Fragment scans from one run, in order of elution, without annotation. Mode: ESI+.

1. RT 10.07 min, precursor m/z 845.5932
<mzs>845.5927 769.9728 568.7385 567.2966 566.2858 537.6227 517.7653 508.8998 507.2744 494.2680 493.2614 479.2452 435.2515 421.2372 407.2245 355.0204 322.3213 263.8266 215.9873 150.9272 138.8154 98.1347</mzs>
<intensities>0.759 0.024 0.021 1.000 0.204 0.025 0.019 0.021 0.029 0.098 0.095 0.056 0.023 0.111 0.022 0.019 0.018 0.018 0.018 0.021 0.019 0.018</intensities>

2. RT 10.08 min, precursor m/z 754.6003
<mzs>754.6098 680.5601 667.5264 565.5206 516.3938 502.4061 498.3779 490.3717 472.3593 463.5258 392.2928 391.3204 365.3029 252.1445 236.1493 164.0080 144.1021 120.9664 118.0861 109.1013 95.0853 81.0703</mzs>
<intensities>0.603 0.331 1.000 0.038 0.064 0.036 0.027 0.052 0.027 0.025 0.024 0.032 0.027 0.174 0.172 0.040 0.030 0.043 0.068 0.026 0.044 0.025</intensities>

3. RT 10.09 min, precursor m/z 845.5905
<mzs>845.5931 808.1497 708.7810 572.9985 567.2965 566.2882 507.2730 494.2628 493.2609 479.2458 449.2706 421.2378 407.2222 91.9022 86.9880</mzs>
<intensities>0.827 0.022 0.021 0.026 1.000 0.217 0.024 0.103 0.055 0.080 0.033 0.136 0.031 0.019 0.017</intensities>

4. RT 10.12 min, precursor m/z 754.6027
<mzs>754.6129 680.5589 667.5273 599.4955 565.5221 516.3896 498.3768 490.3728 472.3660 392.3501 391.3230 363.2900 252.1435 236.1495 185.1579 164.0089 120.9660 118.0866 109.1010 95.0857 95.0019 81.0700</mzs>
<intensities>0.682 0.343 1.000 0.035 0.038 0.060 0.049 0.051 0.025 0.030 0.024 0.029 0.165 0.180 0.025 0.028 0.040 0.043 0.030 0.058 0.026 0.046</intensities>

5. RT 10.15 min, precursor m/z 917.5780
<mzs>917.5768 899.5709 639.2820 638.2733 621.2705 607.2554 606.2467 589.2438 579.2617 575.2271 565.2433 561.2504 547.2335 545.2552 531.2419 530.2288 529.2209 519.2385 501.2310 500.2201 491.2048 489.2270</mzs>
<intensities>0.175 0.104 0.942 0.158 0.694 1.000 0.054 0.120 0.579 0.188 0.074 0.082 0.748 0.068 0.119 0.079 0.062 0.085 0.120 0.100 0.053 0.050</intensities>

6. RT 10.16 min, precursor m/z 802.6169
<mzs>802.6212 740.6177 715.5811 681.5427 668.7993 509.0035 454.3889 436.3730 417.2977 238.8033 200.2537 184.0739 181.9957 140.0684</mzs>
<intensities>0.729 0.111 0.397 1.000 0.063 0.062 0.078 0.064 0.180 0.054 0.056 0.304 0.071 0.622</intensities>

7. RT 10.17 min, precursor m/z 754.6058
<mzs>754.6139 680.5605 667.5272 565.5175 516.3901 502.4065 498.3761 490.3753 392.3489 391.3206 365.3040 363.2902 252.1440 236.1490 164.0090 162.1122 120.9662 118.0863 109.1011 95.0855 83.0856 81.0701</mzs>
<intensities>0.628 0.300 1.000 0.034 0.067 0.042 0.032 0.077 0.029 0.027 0.037 0.039 0.183 0.197 0.047 0.036 0.055 0.041 0.026 0.026 0.028 0.049</intensities>

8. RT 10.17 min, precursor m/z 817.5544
<mzs>817.5596 713.3808 708.9716 696.5482 539.2658 538.2584 495.2756 465.2272 451.2130 406.2264 235.7805 184.0732 154.0158 95.0859 91.9056</mzs>
<intensities>0.864 0.036 0.029 0.039 1.000 0.342 0.051 0.045 0.061 0.037 0.026 0.029 0.028 0.034 0.052</intensities>

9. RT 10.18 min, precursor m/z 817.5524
<mzs>817.5570 696.5505 619.7745 539.2654 538.2570 495.2748 466.2384 465.2285 451.2133 376.9839 295.9621 249.2441 184.0732 94.9331</mzs>
<intensities>0.736 0.035 0.033 1.000 0.325 0.041 0.039 0.097 0.070 0.031 0.034 0.030 0.046 0.024</intensities>

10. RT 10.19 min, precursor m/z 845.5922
<mzs>845.5930 611.9485 567.2969 566.2900 533.6484 507.2730 494.2673 493.2585 479.2448 449.2660 421.2385 403.3861 235.9078 222.8329 91.9027</mzs>
<intensities>0.851 0.017 1.000 0.206 0.020 0.032 0.086 0.089 0.074 0.018 0.120 0.014 0.015 0.013 0.023</intensities>

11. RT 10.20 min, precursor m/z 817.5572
<mzs>817.5596 555.2281 539.2657 538.2585 495.2758 466.2372 465.2336 451.2096 335.8136 239.0453 184.0722</mzs>
<intensities>0.831 0.030 1.000 0.332 0.052 0.051 0.076 0.046 0.031 0.028 0.045</intensities>

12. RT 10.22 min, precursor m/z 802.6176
<mzs>802.6276 740.6068 734.5851 728.6132 715.5735 681.5410 569.8721 517.8881 417.2962 342.1563 251.0988 215.1916 184.0739 140.0681 124.9994 122.0581 113.0597 104.1071</mzs>
<intensities>0.685 0.134 0.117 0.089 0.475 1.000 0.075 0.068 0.225 0.062 0.066 0.074 0.187 0.639 0.056 0.062 0.068 0.057</intensities>

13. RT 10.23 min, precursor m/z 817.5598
<mzs>817.5575 545.1033 539.2651 538.2568 508.9943 466.2375 465.2296 451.2124 408.0759 184.0736 94.1121 91.9048 85.9814 81.0708</mzs>
<intensities>0.752 0.029 1.000 0.385 0.030 0.057 0.074 0.089 0.030 0.040 0.031 0.060 0.032 0.026</intensities>

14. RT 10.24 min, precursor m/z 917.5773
<mzs>917.5654 899.5649 639.2821 638.2728 621.2708 607.2556 589.2447 579.2596 575.2294 561.2502 557.2191 547.2342 545.2539 531.2390 530.2307 529.2233 519.2405 501.2314 500.2201 491.2095 489.2322 475.2117</mzs>
<intensities>0.062 0.082 0.400 0.098 0.426 1.000 0.090 0.343 0.165 0.057 0.034 0.628 0.041 0.121 0.036 0.036 0.089 0.099 0.071 0.035 0.045 0.045</intensities>

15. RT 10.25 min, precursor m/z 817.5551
<mzs>817.5582 730.5878 729.0563 539.2664 538.2580 495.2763 466.2338 465.2266 451.2110 426.6631 415.2919 346.9320 262.9834 91.9038</mzs>
<intensities>0.712 0.029 0.029 1.000 0.384 0.080 0.032 0.079 0.066 0.027 0.028 0.029 0.034 0.041</intensities>

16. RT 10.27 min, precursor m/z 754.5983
<mzs>680.5602 667.5272 609.1939 516.3896 498.3933 490.3745 348.2521 270.1460 252.1449 236.1491 164.0089 120.9660 118.0861 95.0857</mzs>
<intensities>0.351 1.000 0.034 0.053 0.038 0.051 0.031 0.034 0.185 0.208 0.058 0.041 0.037 0.040</intensities>

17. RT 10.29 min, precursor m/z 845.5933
<mzs>845.5931 732.9373 582.9995 567.2968 566.2887 507.2733 494.2690 493.2615 479.2429 476.2590 449.2733 421.2397 407.2243 307.2163 229.9266 225.2153 143.1821 84.0666</mzs>
<intensities>0.866 0.016 0.016 1.000 0.205 0.033 0.108 0.076 0.071 0.028 0.034 0.145 0.019 0.016 0.016 0.015 0.014 0.013</intensities>

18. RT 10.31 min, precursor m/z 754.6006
<mzs>754.6066 723.5377 697.4720 680.5572 667.5271 613.5165 577.5139 565.5237 516.3921 490.3743 474.3769 392.3487 340.2207 252.1449 236.1494 144.1017 120.9664 118.0863 95.0855 91.9026 85.1011 81.0701</mzs>
<intensities>0.921 0.042 0.073 0.412 1.000 0.047 0.057 0.059 0.074 0.056 0.058 0.040 0.038 0.206 0.273 0.070 0.059 0.061 0.045 0.058 0.040 0.045</intensities>

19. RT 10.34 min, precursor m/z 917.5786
<mzs>917.5657 899.5645 885.5569 639.2813 638.2750 621.2712 607.2556 589.2426 579.2605 575.2296 565.2446 561.2484 547.2341 545.2524 531.2401 519.2409 502.2003 501.2306 500.2184 491.2118 489.2306 475.2119</mzs>
<intensities>0.053 0.026 0.026 0.273 0.062 0.197 1.000 0.037 0.264 0.147 0.033 0.024 0.584 0.028 0.110 0.076 0.024 0.095 0.045 0.024 0.048 0.036</intensities>

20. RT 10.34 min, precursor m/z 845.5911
<mzs>845.5930 567.2968 566.2890 551.2662 507.2745 498.4998 494.2666 493.2598 479.2472 449.2723 421.2395 351.3932 222.2259 222.1910 120.0371 91.9040 76.1066</mzs>
<intensities>0.799 1.000 0.222 0.018 0.038 0.017 0.093 0.101 0.081 0.028 0.144 0.012 0.012 0.012 0.011 0.029 0.011</intensities>

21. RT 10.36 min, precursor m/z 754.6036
<mzs>680.5567 667.5281 565.5126 516.3872 488.6902 392.3497 344.9767 252.1442 236.1496 214.0438 144.1015 131.9578 120.9662 97.1012 81.0704</mzs>
<intensities>0.279 1.000 0.056 0.065 0.042 0.042 0.036 0.194 0.286 0.041 0.090 0.039 0.056 0.049 0.048</intensities>

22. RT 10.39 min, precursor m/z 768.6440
<mzs>768.6453 710.5932 516.3959 515.6716 502.4020 474.3789 472.3655 456.3691 252.1441 236.1496 232.1219 204.2347 190.0978 144.1021 117.9998 81.0702 76.9832 75.0072</mzs>
<intensities>0.531 1.000 0.043 0.039 0.054 0.157 0.170 0.100 0.121 0.472 0.036 0.041 0.049 0.087 0.039 0.052 0.030 0.028</intensities>

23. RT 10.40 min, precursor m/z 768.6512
<mzs>710.5945 516.3926 474.3790 472.3638 456.3678 454.3492 307.3788 252.1451 236.1494 144.1022 118.0867 113.0592 95.0856 81.0703</mzs>
<intensities>1.000 0.048 0.109 0.171 0.088 0.057 0.040 0.081 0.509 0.095 0.041 0.032 0.044 0.038</intensities>

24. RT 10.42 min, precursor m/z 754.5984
<mzs>680.5553 667.5278 565.5272 516.4182 382.8688 252.1444 236.1496 83.0860 79.0546</mzs>
<intensities>0.377 1.000 0.050 0.052 0.044 0.147 0.309 0.035 0.041</intensities>

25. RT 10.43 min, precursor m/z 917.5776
<mzs>917.5824 899.5606 639.2820 638.2735 621.2712 607.2552 589.2458 579.2603 575.2294 565.2476 561.2509 547.2336 545.2504 533.2122 531.2385 530.2288 519.2385 505.2231 501.2346 500.2224 489.2297 475.2132</mzs>
<intensities>0.054 0.051 0.328 0.089 0.353 1.000 0.041 0.293 0.157 0.038 0.032 0.611 0.042 0.036 0.110 0.037 0.070 0.037 0.080 0.058 0.048 0.038</intensities>

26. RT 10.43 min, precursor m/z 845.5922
<mzs>845.5928 714.8503 652.0393 567.2965 566.2906 551.5265 538.2601 507.2741 494.2666 493.2591 479.2455 465.2258 449.2702 435.2568 421.2397 407.2245 341.7513 166.0905</mzs>
<intensities>0.790 0.011 0.011 1.000 0.218 0.012 0.014 0.032 0.082 0.091 0.052 0.016 0.026 0.012 0.129 0.019 0.011 0.012</intensities>

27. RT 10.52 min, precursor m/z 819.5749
<mzs>819.5787 801.5682 798.8397 775.5463 751.6057 698.5767 177.9819 110.8867 90.9141</mzs>
<intensities>1.000 0.240 0.039 0.151 0.093 0.065 0.037 0.035 0.033</intensities>

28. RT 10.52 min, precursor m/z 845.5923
<mzs>845.5927 567.2968 566.2891 551.2742 507.2742 494.2672 493.2603 479.2470 476.2596 465.2275 449.2683 435.2560 422.2485 421.2390 407.2271 91.9072 91.9021</mzs>
<intensities>0.842 1.000 0.206 0.011 0.019 0.122 0.102 0.069 0.018 0.016 0.028 0.013 0.014 0.147 0.016 0.012 0.015</intensities>

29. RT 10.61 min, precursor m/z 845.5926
<mzs>845.5928 709.6088 628.5190 567.2968 566.2888 507.2747 494.2697 493.2602 479.2440 476.2612 449.2686 435.2556 421.2395 407.2246 91.9052</mzs>
<intensities>0.896 0.011 0.010 1.000 0.201 0.027 0.087 0.070 0.078 0.012 0.025 0.011 0.109 0.016 0.015</intensities>

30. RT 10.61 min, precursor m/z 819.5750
<mzs>819.5768 801.5716 791.5864 777.0061 775.5504 751.6083 698.5799 676.3439 657.4783 577.3234 552.7311 541.2438 283.7874 234.2397</mzs>
<intensities>1.000 0.134 0.035 0.032 0.115 0.235 0.034 0.029 0.033 0.028 0.032 0.047 0.030 0.026</intensities>

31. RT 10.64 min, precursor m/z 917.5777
<mzs>917.5704 835.9529 756.0650 639.2816 638.2761 623.2528 621.2725 608.2645 607.2562 579.2593 565.2457 551.2659 537.2480 536.2401 533.2535 519.2386 445.0695 167.1163 135.0663 91.9034</mzs>
<intensities>0.527 0.058 0.062 1.000 0.135 0.131 0.424 0.077 0.124 0.141 0.090 0.484 0.086 0.146 0.102 0.186 0.055 0.047 0.048 0.099</intensities>

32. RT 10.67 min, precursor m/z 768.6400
<mzs>768.6497 710.5934 681.5375 627.3411 502.4134 484.3910 474.3798 472.3625 456.3678 309.2896 252.1436 237.1535 236.1496 144.1019 95.0853 91.9023</mzs>
<intensities>0.559 1.000 0.051 0.037 0.041 0.041 0.183 0.176 0.089 0.036 0.200 0.049 0.483 0.071 0.040 0.046</intensities>

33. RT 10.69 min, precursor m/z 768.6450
<mzs>768.6526 710.5936 681.5423 502.4047 474.3794 472.3624 456.3681 298.9292 269.0704 252.1437 236.1493 146.0956 144.1014 95.0859 91.9033</mzs>
<intensities>0.815 1.000 0.116 0.092 0.226 0.172 0.108 0.050 0.055 0.234 0.602 0.048 0.122 0.049 0.082</intensities>

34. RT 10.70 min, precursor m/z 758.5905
<mzs>758.5906 699.5733 684.5552 676.7902 671.5226 655.5294 603.5443 417.2979 402.3030 389.2673 367.2830 359.0273 299.0637 239.0957 225.0437 198.7785 167.0558 149.0459 142.1228 113.0600 91.0574 85.0286</mzs>
<intensities>0.555 0.012 0.194 0.012 1.000 0.023 0.023 0.052 0.020 0.062 0.019 0.026 0.078 0.024 0.013 0.013 0.022 0.012 0.017 0.070 0.022 0.032</intensities>

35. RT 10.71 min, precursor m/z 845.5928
<mzs>845.5933 827.5873 801.5705 567.2970 566.2900 549.2861 538.2583 523.2706 507.2753 494.2660 493.2586 479.2443 476.2595 449.2695 421.2396 407.2249 91.9038</mzs>
<intensities>0.928 0.026 0.011 1.000 0.225 0.039 0.019 0.025 0.027 0.089 0.070 0.074 0.013 0.032 0.152 0.019 0.022</intensities>

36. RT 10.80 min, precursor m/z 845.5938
<mzs>845.5932 827.5850 801.5703 567.2972 566.2897 549.2884 523.2726 507.2774 494.2689 493.2604 479.2426 476.2578 465.2265 449.2717 435.2592 421.2387 407.2246 91.9025</mzs>
<intensities>1.000 0.045 0.032 0.959 0.248 0.023 0.015 0.028 0.083 0.072 0.067 0.016 0.013 0.037 0.013 0.113 0.022 0.013</intensities>

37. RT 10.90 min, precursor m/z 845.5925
<mzs>845.5931 827.5865 801.5728 799.5858 768.3860 567.2969 566.2876 551.2981 517.1705 507.2769 494.2694 493.2612 479.2444 476.2565 449.2722 422.2488 421.2379 407.2250 264.1615 151.0913 95.0853 91.9057</mzs>
<intensities>1.000 0.043 0.041 0.011 0.010 0.790 0.174 0.016 0.010 0.017 0.075 0.074 0.063 0.013 0.019 0.010 0.112 0.017 0.011 0.010 0.011 0.015</intensities>

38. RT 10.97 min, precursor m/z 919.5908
<mzs>919.5912 641.2968 640.2893 623.2742 609.2690 608.2599 594.2465 581.2764 577.2476 567.2622 549.2482 507.2364 461.1976 287.7446 245.9617 245.1981 200.0318 185.2051 91.9044 84.0754 75.0443</mzs>
<intensities>0.854 1.000 0.441 0.065 0.352 0.058 0.156 0.890 0.190 0.063 0.160 0.103 0.045 0.048 0.036 0.035 0.043 0.036 0.097 0.036 0.062</intensities>

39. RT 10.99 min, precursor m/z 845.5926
<mzs>845.5924 827.5822 801.5725 799.5881 773.5887 567.2968 566.2892 538.2546 507.2757 494.2668 493.2605 479.2421 449.2701 435.2560 422.2487 421.2386 419.2295 407.2244 319.3244 138.8787 91.9042</mzs>
<intensities>1.000 0.019 0.024 0.016 0.012 0.949 0.196 0.013 0.030 0.092 0.064 0.070 0.026 0.017 0.018 0.119 0.012 0.022 0.012 0.012 0.019</intensities>

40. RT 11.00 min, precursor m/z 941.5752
<mzs>941.5743 663.2806 631.2505 587.2606 576.3113 555.2375 540.2180 212.9162 189.0170 106.9480 91.9071 91.9023</mzs>
<intensities>0.580 1.000 0.127 0.366 0.057 1.000 0.105 0.052 0.055 0.048 0.051 0.106</intensities>

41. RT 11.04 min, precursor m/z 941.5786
<mzs>941.5753 922.8464 663.2780 631.2494 587.2625 555.2369 277.7639 229.8493 194.1476 119.8338 111.8531 91.9042</mzs>
<intensities>0.542 0.072 1.000 0.155 0.132 0.880 0.061 0.063 0.068 0.053 0.056 0.122</intensities>

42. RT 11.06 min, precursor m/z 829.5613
<mzs>829.5588 697.1677 553.2798 552.2733 535.2687 524.2380 523.2343 510.2627 499.8654 495.2432 481.2220 480.2469 479.2453 461.2322 438.2372 437.2329 109.9434 95.9607 91.9046</mzs>
<intensities>0.507 0.020 0.400 1.000 0.023 0.054 0.155 0.058 0.020 0.026 0.041 0.094 0.237 0.026 0.017 0.033 0.017 0.015 0.030</intensities>

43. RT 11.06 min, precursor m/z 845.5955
<mzs>845.5938 827.5825 801.5550 651.0302 567.2972 566.2894 507.2773 496.0841 494.2675 493.2616 479.2478 449.2708 421.2387 407.2232 386.9453 368.1154 222.9908 204.0117 113.0717 91.9049</mzs>
<intensities>0.981 0.019 0.022 0.016 1.000 0.231 0.034 0.019 0.129 0.058 0.088 0.028 0.115 0.016 0.015 0.016 0.017 0.015 0.013 0.041</intensities>

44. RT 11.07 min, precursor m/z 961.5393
<mzs>893.5570 879.0778 615.2580 561.2239 539.2422 387.8146 201.1236 116.9779 99.8930</mzs>
<intensities>0.260 0.031 0.063 0.103 1.000 0.024 0.023 0.024 0.020</intensities>

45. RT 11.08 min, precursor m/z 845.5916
<mzs>845.5926 777.6282 567.2969 566.2899 538.2596 494.2690 493.2611 488.3325 479.2429 451.2159 449.2715 421.2383 407.2260 316.7793 259.1995 101.9814</mzs>
<intensities>0.956 0.018 1.000 0.222 0.021 0.097 0.097 0.018 0.080 0.023 0.042 0.127 0.020 0.016 0.018 0.014</intensities>

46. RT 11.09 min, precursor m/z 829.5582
<mzs>829.5591 786.5480 553.2791 552.2734 538.2514 537.2502 535.2708 524.2375 523.2348 511.2663 510.2624 507.2810 495.2411 481.2212 480.2488 479.2455 453.2646 438.2377 437.2354 436.2271 97.0285 91.9033</mzs>
<intensities>0.593 0.017 0.454 1.000 0.020 0.017 0.021 0.069 0.147 0.014 0.073 0.021 0.026 0.036 0.110 0.247 0.023 0.029 0.073 0.019 0.015 0.020</intensities>

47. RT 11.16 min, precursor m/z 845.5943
<mzs>845.5934 763.1671 727.0795 567.2988 566.2892 539.2676 521.2540 507.2776 505.2220 494.2675 493.2582 479.2425 449.2708 442.8051 435.2568 421.2390 234.1736 91.9060 91.9010</mzs>
<intensities>0.852 0.018 0.018 1.000 0.208 0.026 0.089 0.023 0.022 0.097 0.078 0.061 0.030 0.013 0.016 0.130 0.014 0.023 0.012</intensities>

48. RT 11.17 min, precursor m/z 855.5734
<mzs>855.5702 837.5444 807.6078 700.5536 288.1848 284.9302 184.9994 137.1099 130.9491 117.8868 91.9062 91.9014</mzs>
<intensities>1.000 0.116 0.097 0.110 0.062 0.054 0.049 0.054 0.057 0.047 0.090 0.070</intensities>

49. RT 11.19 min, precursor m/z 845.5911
<mzs>845.5925 595.3282 567.2994 566.2897 539.2624 521.2531 507.2760 505.2244 494.2672 493.2595 485.1618 479.2450 465.2306 449.2684 421.2386 407.2258 285.3042 207.7720 161.9446 91.9060</mzs>
<intensities>0.965 0.019 1.000 0.187 0.053 0.113 0.021 0.027 0.094 0.096 0.015 0.066 0.019 0.024 0.108 0.032 0.015 0.013 0.014 0.025</intensities>

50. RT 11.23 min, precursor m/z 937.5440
<mzs>937.5533 659.2485 627.2231 601.5051 555.2092 551.2897 551.2059 381.2358 377.9712 297.2598 91.9080 91.9026</mzs>
<intensities>0.233 0.589 0.151 0.036 0.045 0.067 1.000 0.043 0.039 0.036 0.045 0.083</intensities>

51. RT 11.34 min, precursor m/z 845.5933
<mzs>845.5931 827.5892 801.5663 725.8699 595.3271 567.2971 566.2897 555.8992 509.1889 507.2757 494.2668 493.2609 479.2458 451.2874 449.2712 422.2483 421.2394 301.9367 178.1689 136.1761 126.1627 91.9028</mzs>
<intensities>1.000 0.019 0.020 0.010 0.023 0.482 0.112 0.009 0.009 0.028 0.062 0.030 0.027 0.012 0.013 0.010 0.079 0.009 0.009 0.008 0.008 0.014</intensities>

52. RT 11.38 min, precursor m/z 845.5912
<mzs>845.5928 651.5665 567.2963 566.2892 507.2777 494.2667 493.2589 479.2441 449.2678 421.2385 407.2206 373.0598 200.8614 197.0811 127.1087 91.9585 91.9044 75.9748</mzs>
<intensities>1.000 0.017 0.773 0.185 0.021 0.086 0.052 0.047 0.025 0.089 0.021 0.016 0.015 0.016 0.014 0.014 0.036 0.014</intensities>

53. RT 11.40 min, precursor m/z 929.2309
<mzs>929.2244 432.0879 431.0854 362.0282 361.0248 360.0291 359.0279 358.0677 357.0696 356.0706 355.0695 302.0602 301.0607 300.0623 299.0626 287.0074 286.0105 285.0093 167.0557 93.0542 91.9029 91.0574</mzs>
<intensities>1.000 0.055 0.060 0.073 0.113 0.044 0.057 0.110 0.127 0.092 0.046 0.046 0.114 0.073 0.062 0.071 0.037 0.051 0.049 0.042 0.070 0.283</intensities>

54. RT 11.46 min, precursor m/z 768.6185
<mzs>726.2442 724.6086 710.5948 694.5724 681.5430 552.1432 516.3908 502.4037 501.4011 474.3751 472.3635 252.1453 237.1526 236.1495 162.1134 135.0763 118.0860 109.1015 91.9063 91.9016 79.0311</mzs>
<intensities>0.047 0.055 0.369 0.279 1.000 0.055 0.111 0.079 0.044 0.062 0.066 0.143 0.112 0.315 0.046 0.043 0.046 0.042 0.045 0.054 0.039</intensities>

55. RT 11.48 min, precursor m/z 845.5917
<mzs>845.5924 567.2968 566.2885 507.2739 494.2692 493.2612 479.2426 449.2765 421.2389 402.8939 326.9211 91.9036</mzs>
<intensities>1.000 0.885 0.182 0.029 0.104 0.055 0.057 0.026 0.135 0.021 0.020 0.042</intensities>

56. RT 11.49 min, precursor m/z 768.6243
<mzs>768.6315 725.5347 710.5940 694.5776 681.5440 681.4297 516.3912 503.4120 502.4088 486.3775 474.3796 472.3674 252.1441 246.9163 237.1536 236.1491 211.7767 109.9547</mzs>
<intensities>0.824 0.045 0.388 0.325 1.000 0.068 0.066 0.042 0.063 0.042 0.045 0.045 0.227 0.042 0.083 0.331 0.040 0.031</intensities>

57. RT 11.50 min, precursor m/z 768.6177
<mzs>710.5915 694.5750 689.2274 681.5432 624.2925 516.3871 502.4061 474.3786 472.3622 363.3592 252.1440 236.1493 175.0830 144.1018</mzs>
<intensities>0.354 0.249 0.048 1.000 0.045 0.050 0.066 0.121 0.048 0.044 0.210 0.276 0.038 0.062</intensities>

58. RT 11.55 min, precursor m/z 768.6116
<mzs>710.5922 694.5721 681.5436 664.2545 605.7783 516.3912 474.3794 472.3689 422.7024 366.3235 298.7487 252.1443 236.1494 218.7564 144.1015 136.0621 118.0862 98.9389 95.0856</mzs>
<intensities>0.268 0.319 1.000 0.042 0.040 0.058 0.069 0.044 0.033 0.039 0.034 0.114 0.307 0.036 0.078 0.072 0.037 0.034 0.047</intensities>

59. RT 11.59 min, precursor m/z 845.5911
<mzs>845.5930 678.7134 636.4672 567.2972 566.2903 549.2482 539.2608 494.2687 493.2599 479.2482 449.2750 421.2377 148.0258 126.9124 91.9062</mzs>
<intensities>1.000 0.028 0.026 0.902 0.192 0.041 0.029 0.073 0.090 0.060 0.031 0.126 0.025 0.023 0.036</intensities>

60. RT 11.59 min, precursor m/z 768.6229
<mzs>768.6248 760.2057 710.5910 694.5763 681.5435 505.9108 498.3808 484.4019 474.3804 472.3635 313.1562 252.1444 237.1518 236.1496 144.1021 136.0615 118.0861</mzs>
<intensities>0.705 0.041 0.260 0.362 1.000 0.035 0.048 0.044 0.056 0.046 0.040 0.139 0.066 0.320 0.045 0.051 0.032</intensities>

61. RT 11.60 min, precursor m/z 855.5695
<mzs>855.5668 837.5549 807.6066 321.1087 299.8727 148.9978</mzs>
<intensities>1.000 0.130 0.127 0.057 0.050 0.041</intensities>

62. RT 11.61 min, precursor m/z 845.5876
<mzs>845.5900 716.1378 567.2975 566.2900 539.2648 538.2567 523.2723 494.2661 493.2593 479.2423 435.2537 421.2361</mzs>
<intensities>1.000 0.031 0.938 0.171 0.038 0.037 0.035 0.103 0.068 0.049 0.044 0.125</intensities>

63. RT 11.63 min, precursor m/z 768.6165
<mzs>768.6235 710.5909 694.5755 681.5445 504.4012 503.4066 502.4123 406.3649 404.4471 252.1445 238.1549 237.1535 236.1494 225.0580 136.0618 118.0866 109.1012</mzs>
<intensities>0.723 0.303 0.362 1.000 0.040 0.041 0.043 0.042 0.033 0.130 0.041 0.037 0.257 0.032 0.045 0.042 0.040</intensities>

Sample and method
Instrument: Q Exactive
Sample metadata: run type: blank
Project: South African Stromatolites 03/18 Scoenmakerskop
